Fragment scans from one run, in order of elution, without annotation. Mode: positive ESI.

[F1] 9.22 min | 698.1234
strong (>30%): 698.1251
medium (5-30%): 115.0717 133.0847 173.0993 273.1516 321.1963 329.2337 330.8553 337.1843 397.3350 402.7345 406.2168 419.2593 435.2513 439.2692 448.2897 461.2107 466.7906 468.1013 606.2554 663.2889 695.4615

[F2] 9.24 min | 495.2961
strong (>30%): 495.2975
medium (5-30%): 86.0974 90.9753 184.8854 344.8104
weak (<5%): 115.9124 142.9449 149.0165 158.9633 172.2101 175.0338 182.0702 189.0183 259.0736 270.3186 271.2837 307.1291 321.0981 327.2292 339.2515 381.3197 450.1534

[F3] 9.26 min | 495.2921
strong (>30%): 495.2928
medium (5-30%): 123.1151 135.0001 135.0763 158.9716 175.1404 180.9173 182.0016 184.8873 185.8917 221.0028 230.0511 271.9632 282.9563 284.8075 320.2592 331.1438 381.2840 389.2514 411.3156 451.3741 465.9040

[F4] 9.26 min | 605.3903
strong (>30%): 605.3890
medium (5-30%): 161.1259 167.0308 175.1272 184.8858 342.2103 349.1737 351.2198 375.2255 389.2360 390.2485 399.1783 402.2544 457.2511 497.2710 505.3293 519.8165 555.3700 562.8392 563.3663 585.8106 603.4017

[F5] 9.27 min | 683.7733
strong (>30%): 683.7702
medium (5-30%): 87.0437 108.0844 117.0895 137.1032 144.0702 158.9581 166.0841 177.1098 280.1476 342.7658 432.2541 439.2758 439.7716 451.2938 503.3181 505.3237 539.2972 549.3426 603.9097 667.0585 680.9207

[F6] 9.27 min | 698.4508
strong (>30%): 698.4470
medium (5-30%): 87.0437 175.1313 232.0303 247.0710 249.0341 285.8125 322.6864 397.2305 402.2544 403.7110 463.2431 484.3036 522.9193 542.3267 552.3898 654.4310 667.3718 679.6556 680.1688 695.4068 695.7141

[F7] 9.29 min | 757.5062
strong (>30%): 757.5062
weak (<5%): 101.0657 133.0861 173.0943 177.1111 204.1432 215.1430 331.2035 331.2523 389.2399 447.2816 448.2817 505.3267 563.3672 667.4077 679.4479 700.4809 713.1440 727.4404 733.0131 739.4556 755.4536

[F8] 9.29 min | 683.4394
strong (>30%): 683.4371
medium (5-30%): 117.0886 144.0726 180.8771 184.8863 197.1123 211.1034 284.8199 389.2371 389.2719 431.1019 433.2857 433.7584 441.9546 491.3046 510.2816 533.3399 540.3456 563.3665 628.7227 636.7184 667.2896

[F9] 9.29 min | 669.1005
strong (>30%): 667.3917 669.0963
medium (5-30%): 115.0741 137.1055 188.1034 210.9883 328.7028 361.2176 393.2012 411.2229 419.2500 437.2252 438.2929 451.2473 498.8187 563.3752 592.3677 598.8786 610.0464 612.3613 651.4329 665.2627

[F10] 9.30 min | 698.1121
strong (>30%): 99.0810 133.0852 654.0884 698.1122
medium (5-30%): 101.0637 109.0724 190.8937 247.0868 262.0721 343.2113 352.0996 366.2079 388.7498 410.7393 427.1444 506.3330 549.8043 556.6872 571.8404 576.0267 657.4306 695.9791

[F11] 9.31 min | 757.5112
strong (>30%): 757.5109
weak (<5%): 117.0914 175.1344 186.1270 313.1912 347.2047 371.2378 387.2433 389.2449 392.9815 405.7495 410.7822 425.2663 447.2864 563.3655 621.4041 639.7614 679.4408 732.1368 737.4843 755.4400 755.7817

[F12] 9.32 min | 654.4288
strong (>30%): 654.4269
medium (5-30%): 89.0740 99.0757 115.0770 133.0843 143.0637 151.0815 177.1388 195.1483 209.1237 281.1920 313.1154 405.2434 429.2804 505.3148 519.3152 590.1435 609.3881 623.1219 625.3805 651.5562 652.0687

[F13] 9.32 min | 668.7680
strong (>30%): 668.7675
medium (5-30%): 144.0736 257.1509 315.1717 344.1646 353.1959 387.7341 388.2197 389.2489 393.2259 448.3170 461.3016 489.2918 498.3345 505.3336 526.2833 527.8624 563.3792 623.1468 650.4402 651.4293 664.2958

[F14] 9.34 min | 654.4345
strong (>30%): 654.4298
medium (5-30%): 89.0596 117.0895 173.0836 380.2468 389.2558 403.7523 447.2838 449.2698 534.3438 534.6609 648.0536
weak (<5%): 87.0523 221.1447 292.8531 302.1830 322.7122 374.7070 379.2384 401.1081 418.7527 541.3238

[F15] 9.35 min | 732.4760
strong (>30%): 732.4792
medium (5-30%): 87.0441 99.0823 108.0837 115.0777 117.0926 166.0906 188.1195 201.1322 282.2549 287.1791 301.8513 386.2310 424.3445 454.3203 505.8122 511.8435 527.3315 609.3703 623.3881 626.3955 684.7740

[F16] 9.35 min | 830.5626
strong (>30%): 830.5626
medium (5-30%): 115.0735 438.2912
weak (<5%): 79.0683 108.0858 117.0925 176.1360 184.8968 201.1237 273.1877 331.1989 409.2538 447.2992 449.2498 469.2890 524.3547 561.3743 593.3831 679.4595 710.4671 771.1555 810.2039

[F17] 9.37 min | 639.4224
strong (>30%): 639.4187
medium (5-30%): 81.0731 119.8673 184.8896 219.1393 233.1797 245.1035 351.2290 380.2496 430.2579 473.8262 493.3137 505.3351 512.3359 605.4041 612.4042 622.4125 623.2155 637.1856 637.4034 637.4344 637.7308

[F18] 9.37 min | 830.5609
strong (>30%): 830.5641
medium (5-30%): 117.0890 419.2556 737.5042
weak (<5%): 108.0962 148.1064 172.1173 188.1023 221.0058 293.1764 467.8261 505.3430 554.8782 583.3961 594.3973 627.2667 651.4220 679.4560 710.4648 736.0350 779.3922 829.0391

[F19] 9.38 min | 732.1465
strong (>30%): 732.1462
medium (5-30%): 84.0425 115.0735 133.0824 144.0794 166.1351 175.1326 177.1131 309.1446 319.1758 330.2120 389.2631 410.2294 410.4790 489.2906 491.2803 496.3074 503.7578 541.8328 565.3476 567.3742 730.4420

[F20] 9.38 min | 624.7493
strong (>30%): 622.0297
medium (5-30%): 477.9899 540.0043 623.0317 624.7450
weak (<5%): 413.9737 455.9876 475.9943 541.0104 558.0156

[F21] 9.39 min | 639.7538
strong (>30%): 639.7557
medium (5-30%): 115.0778 157.1010 221.0058 284.8094 305.1581 345.2273 421.2380 425.2853 429.2878 447.2853 483.3083 487.3621 505.3334 512.9011 523.2871 526.6744 563.3723 590.2633 602.8973 621.4180 637.6858

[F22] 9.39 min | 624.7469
strong (>30%): 622.0296
medium (5-30%): 477.9899 540.0052 623.0306 624.7452
weak (<5%): 393.9738 415.9693 455.9858 475.9929 558.0161

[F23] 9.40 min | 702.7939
strong (>30%): 702.7931
medium (5-30%): 97.0703 99.0922 115.0749 144.0770 294.9341 350.7367 359.7063 361.2252 373.2271 381.2387 391.1891 391.2241 393.2122 405.2345 419.2656 453.7951 483.2962 585.8908 637.4186 683.2043 683.4449

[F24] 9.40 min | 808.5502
strong (>30%): 808.5499
medium (5-30%): 115.0756 133.0916
weak (<5%): 103.0755 117.0903 148.9568 175.1382 235.1691 256.9613 284.8141 408.9942 447.2939 479.2377 491.3156 537.3212 563.3590 565.3304 579.3649 702.8060 723.4882 754.9890 798.5220

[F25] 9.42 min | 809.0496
strong (>30%): 809.0525
medium (5-30%): 796.6354
weak (<5%): 97.0644 115.0756 157.1034 159.1400 186.1254 215.1518 233.1743 364.1652 389.2430 404.2518 419.2451 434.2659 447.3034 502.3174 529.3146 621.4141 723.4825 730.1947 763.8417 766.1811

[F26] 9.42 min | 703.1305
strong (>30%): 703.1279
medium (5-30%): 115.0713 133.0847 144.0817 176.1413 177.1109 192.1150 242.8520 349.1896 360.2267 374.2359 393.2008 405.2528 415.7518 462.2743 475.2972 482.3217 509.2831 591.3752 609.3724 657.9136
weak (<5%): 486.9715

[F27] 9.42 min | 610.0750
strong (>30%): 610.0710
medium (5-30%): 87.0486 103.0734 108.0899 133.0916 157.1059 234.1776 303.1133 319.1737 322.6943 331.7201 359.2388 366.7151 375.2344 439.2772 446.8050 447.2947 452.2633 493.3017 533.3033 553.3435 608.0481

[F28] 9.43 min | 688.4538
strong (>30%): 688.4559
medium (5-30%): 89.0620 99.0843 100.0841 117.0931 133.0870 194.1179 195.0911 284.8119 333.1953 347.2097 397.7590 402.7783 404.2438 417.7770 425.2459 435.2592 436.2536 510.2301 678.6234 685.4276 686.4276

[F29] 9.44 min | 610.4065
strong (>30%): 610.4036
medium (5-30%): 117.0912 144.0771 161.1231 180.9251 184.9042 225.7895 266.0588 313.2021 389.2544 409.3319 429.2787 433.3478 446.2772 463.2757 488.3061 504.3290 505.3334 530.9763 562.3470 563.3846 589.4039

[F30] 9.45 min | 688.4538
strong (>30%): 688.4546
medium (5-30%): 117.0882 157.1226 305.1607 377.2149 389.2531 403.2319 432.2700 433.2715 499.3102 505.2953 505.3230 541.3497 579.3648 651.4376 667.4254 685.1852 685.2216
weak (<5%): 115.0769 180.1077 338.2093 642.9070

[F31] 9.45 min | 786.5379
strong (>30%): 786.5380
medium (5-30%): 447.2918
weak (<5%): 90.9759 117.0927 175.1355 186.1246 221.0117 313.1913 331.2072 387.2333 389.2528 527.7791 548.8567 561.3614 563.3792 564.3709 621.4100 622.4401 629.3894 679.4567 734.8004 772.1433

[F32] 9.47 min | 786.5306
strong (>30%): 786.5323
medium (5-30%): 447.2911 563.3698
weak (<5%): 117.0906 175.1325 186.1218 215.1416 216.9796 233.1725 302.2081 389.2527 402.6592 448.2906 505.3350 564.3710 565.3430 621.4094 679.4553 726.4493 737.4949 766.1568 766.5154

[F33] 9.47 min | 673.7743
strong (>30%): 673.7722
medium (5-30%): 108.0870 191.1530 371.2410 421.2263 425.2752 448.2917 453.7743 461.2872 496.8331 527.3317 535.3600 549.3785 577.8776 671.9261
weak (<5%): 133.0855 380.2347 381.2510 393.2527 580.7006 629.4141 671.0825

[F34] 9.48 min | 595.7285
strong (>30%): 595.7260
medium (5-30%): 90.9787 159.1018 175.1295 177.1173 184.8892 233.1715 239.1284 255.0497 321.2328 337.2072 359.2133 405.3364 416.2512 419.2522 438.7942 446.2769 447.2829 448.3094 507.3207 557.1874 590.0699

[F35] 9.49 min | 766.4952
strong (>30%): 766.4940
medium (5-30%): 79.0623 108.0871 115.0768 117.0908 133.0948 137.1062 157.1206 175.1318 393.2173 407.2317 411.7493 513.2975 541.8375 553.3148 559.7901 623.3987 673.4902 712.3092 712.4493 745.4701 763.4949

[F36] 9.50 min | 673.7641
strong (>30%): 673.7633
medium (5-30%): 115.0724 505.3251 639.3926
weak (<5%): 108.0871 133.0847 175.1336 186.1271 202.1242 208.1252 220.9950 255.1522 422.2738 493.2890 509.2885 518.3245 563.3516 563.3685 621.4062 629.1611 637.4042 670.4561

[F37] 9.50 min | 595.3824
strong (>30%): 595.3825
medium (5-30%): 99.0780 117.0918 186.1158 231.1510 232.9953 233.1731 323.6844 330.1975 331.2005 347.1989 373.2194 376.1972 380.7297 431.2510 447.2800 505.3243 506.3221 543.3026 582.1163 582.9031 592.6721

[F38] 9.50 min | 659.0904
strong (>30%): 659.0904
medium (5-30%): 115.0695 133.0828 177.1105 381.2186 460.2874 475.2840 478.3050 504.8269 613.3798 639.3680 651.4234
weak (<5%): 190.9031 242.8426 255.1584 335.7038 373.2327 378.2281 460.7921 492.2902 656.7146 656.9053

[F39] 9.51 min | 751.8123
strong (>30%): 751.8127
medium (5-30%): 123.0854 133.0824 177.1414 363.1867 391.2190 396.2333 419.2522 435.2398 439.2779 467.2935 505.7966 507.3044 534.8147 542.8486 583.3592 607.8583 686.3570 695.4502 697.4233 697.7608 731.7965

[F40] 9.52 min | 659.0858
strong (>30%): 659.0858
medium (5-30%): 347.1971 373.2396 395.2423 419.2455 447.2746 477.2761 653.3959
weak (<5%): 87.0406 117.0860 151.0807 223.1385 252.8661 255.1558 302.7104 360.2355 396.2309 432.2479 493.2841 519.8025 627.8317 630.3646

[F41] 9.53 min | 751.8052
strong (>30%): 751.8019
medium (5-30%): 115.0753 177.1025 184.8882 232.1360 233.1672 240.8761 305.1546 375.1896 397.2050 431.2608 477.2993 505.3162 526.3352 567.3146 708.1100 728.1077
weak (<5%): 142.0803 339.1672 411.9106 577.3694 585.3500

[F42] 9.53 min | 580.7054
strong (>30%): 580.7046
medium (5-30%): 105.0661 107.9650 117.0892 157.0989 186.1228 209.1267 213.0431 262.3033 278.9570 303.1360 303.1610 324.8960 337.7080 351.7144 389.2425 395.2146 405.2380 418.7451 447.2739 502.3079 563.3641

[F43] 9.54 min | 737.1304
strong (>30%): 737.1285
medium (5-30%): 144.0731 177.1075 505.3223 592.3713 701.9290
weak (<5%): 103.0344 117.0850 133.0883 289.1769 389.2574 403.2443 410.7414 433.2322 449.2529 483.2843 565.3354 581.3378 607.8449 683.1017 714.2596 735.4687

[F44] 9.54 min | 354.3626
strong (>30%): 284.2882 354.3635
medium (5-30%): 102.0940 117.1222 121.0968 131.0842 138.1600 158.1598 166.1022 200.9236 214.2082 226.0641 230.1302 237.0471 241.1168 254.1354 275.8711 285.2856 287.1442 319.0745 322.1892 341.2021

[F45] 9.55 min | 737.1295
strong (>30%): 737.1271
medium (5-30%): 117.0854 133.0850
weak (<5%): 80.9434 172.1023 195.7937 201.1201 361.2157 374.7258 425.7654 454.2674 461.2871 483.2256 519.3110 549.3257 567.3208 677.4266 683.7122 685.4546 730.1928 735.1193 735.5215

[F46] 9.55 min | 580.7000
strong (>30%): 580.7042
medium (5-30%): 99.0791 101.0578 175.1266 176.1383 187.0752 251.0098 301.1290 323.1734 335.0742 371.1747 389.2433 390.2374 409.7532 410.2161 452.2573 467.7809 497.3593 511.3190 515.8467 563.3620 578.6479

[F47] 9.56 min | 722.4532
strong (>30%): 722.4537
medium (5-30%): 99.0772 177.1093 275.1388 319.1710 396.7299 405.2333 432.2455 534.3414 593.3667 609.3546 720.9382
weak (<5%): 360.2076 391.2310 461.2712 475.2943 491.3070 497.2990 519.3021 638.3955 639.4031 709.4407

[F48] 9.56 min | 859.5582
strong (>30%): 859.5597
medium (5-30%): 361.2271 390.2335 621.3969 856.5717
weak (<5%): 190.8929 234.1687 303.1002 309.0123 331.2172 447.2699 447.3139 535.3492 549.3328 623.4061 658.7546 679.4330 795.5615 800.5002 805.4884 815.8292 829.8113

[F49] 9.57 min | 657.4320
strong (>30%): 115.0710 117.0873 133.0795 166.0887 175.1303 177.1177 186.1159 313.1935 380.2395 395.2314 396.2275 408.2416 409.2517 447.2757 479.2621 483.2771 503.2954 505.3164 615.0374 621.3989 647.6584 655.3724

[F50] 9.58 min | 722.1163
strong (>30%): 722.1157
medium (5-30%): 80.0548 133.0789 157.1144 205.1338 425.2589 447.7639 475.2812 505.8014 568.8646 623.3733 685.4138
weak (<5%): 284.8105 347.1920 349.1656 477.2637 541.3262 555.8350 641.9094 674.7435 720.0826 720.2064

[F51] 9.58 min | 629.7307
strong (>30%): 629.7269
medium (5-30%): 99.0787 117.0902 181.0788 184.8854 257.1335 303.1688 319.1591 371.2267 377.1948 403.7255 447.2690 468.2709 505.3125 525.3784 532.6666 545.3488 580.6361 594.3600 606.6050 623.3589 628.1350

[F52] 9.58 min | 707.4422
strong (>30%): 707.4404
medium (5-30%): 89.0600 108.0784 115.0683 133.0811 184.8808 219.7935 235.1500 360.1984 389.2034 395.8911 419.2488 421.2323 482.3016 484.2988 493.9711 497.3018 505.2819 521.3059 592.3554 659.4169 681.4086

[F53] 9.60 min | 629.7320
strong (>30%): 629.7320
medium (5-30%): 89.0613 115.0701 331.1935 362.2060 375.2160 387.2209 389.2315 391.2076 405.2301 447.2765 497.8067 505.3192 535.3433 627.8912 628.1323 628.2022
weak (<5%): 158.1246 388.2329 468.2744 525.3093 575.3643

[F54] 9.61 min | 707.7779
strong (>30%): 707.7785
medium (5-30%): 659.4128
weak (<5%): 133.0817 173.0936 177.1012 191.1043 258.1364 300.1629 323.6772 352.2038 419.9561 421.2256 427.1334 435.2460 438.2345 504.3023 534.3125 606.3627 607.3885 674.7950 681.4277 700.1833

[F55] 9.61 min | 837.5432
strong (>30%): 837.5438
medium (5-30%): 496.3167 505.3176
weak (<5%): 117.0857 162.1135 244.1626 285.1285 316.3127 360.3582 389.2303 409.2478 447.2749 553.8424 583.3779 621.3978 622.3971 679.4340 765.8013 785.4846 785.8143 786.1588 829.9594

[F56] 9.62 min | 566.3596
strong (>30%): 566.3643
medium (5-30%): 158.9584 161.0143 234.1716 252.8807 255.0501 270.1186 288.9072 301.1147 312.3091 335.2814 352.7869 371.2222 380.2370 434.2900 447.2730 448.3675 466.2640 491.2904 496.2998 523.2911 539.8455

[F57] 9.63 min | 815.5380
strong (>30%): 815.5372
medium (5-30%): 115.0738 447.2843
weak (<5%): 87.0428 108.0812 157.1189 175.1245 177.1093 206.1342 215.1495 233.1714 244.1741 284.8101 331.2005 341.2146 498.8029 505.3290 506.3206 621.4022 680.4515 693.4203 812.9994

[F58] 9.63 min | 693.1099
strong (>30%): 693.1096
medium (5-30%): 461.2736
weak (<5%): 89.0587 99.0796 133.0817 158.0879 177.1126 184.8842 274.1679 289.1605 467.3033 491.3023 491.4447 519.3180 526.3175 533.3138 535.3354 563.3525 681.4244 687.5437 690.9597 691.4706

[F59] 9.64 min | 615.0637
strong (>30%): 615.0621
medium (5-30%): 89.0612 147.9988 184.8862 380.2366 389.2442 405.2501 417.2529 429.2731 447.2801 448.2839 505.3224 533.3207 563.3541 579.3558
weak (<5%): 101.0586 347.1991 388.2346 391.2269 413.2327 495.8129 611.9025

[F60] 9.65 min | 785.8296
strong (>30%): 785.8334
medium (5-30%): 101.0946 133.0852 144.0711 232.1188 363.1884 403.2396 407.2013 415.7177 432.2596 437.2279 439.2628 461.7805 483.2951 490.3003 585.3621 697.4178 731.4564 737.4767 751.8715 753.4792 781.5089

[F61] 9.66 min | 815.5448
strong (>30%): 815.5432
weak (<5%): 186.1231 215.1659 233.1732 389.2412 429.2862 448.2798 505.3258 563.3641 564.3676 567.7670 621.4074 679.4537 693.1005 737.4854 756.4714 768.1918 770.8591 771.1785 771.4863 794.8387 795.5403

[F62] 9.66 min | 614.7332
strong (>30%): 614.7308
medium (5-30%): 108.0837 117.0883 313.1945 389.2478 505.3149 563.3679
weak (<5%): 79.0616 82.9457 99.0759 163.9996 215.1385 284.8142 330.2010 357.2267 371.2472 405.2430 422.2800 447.2855 463.2767 506.3224 550.2967

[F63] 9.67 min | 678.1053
strong (>30%): 678.1035
medium (5-30%): 157.1008 329.1812 381.2265 675.4142 675.9181 676.1822
weak (<5%): 102.0670 108.0860 115.0740 196.1389 347.1912 391.2228 421.2426 438.2736 512.3087 593.3705 619.3906 623.8476 629.7292 652.4162 675.4670

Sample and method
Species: Mus musculus
Instrument: maXis
Run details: time: d0 pre treatment; treatment: drinking water only (control); treatment stage: Pre-treatment; method: C18 reverse phase, positive ESI LC-MS/MS; material: feces
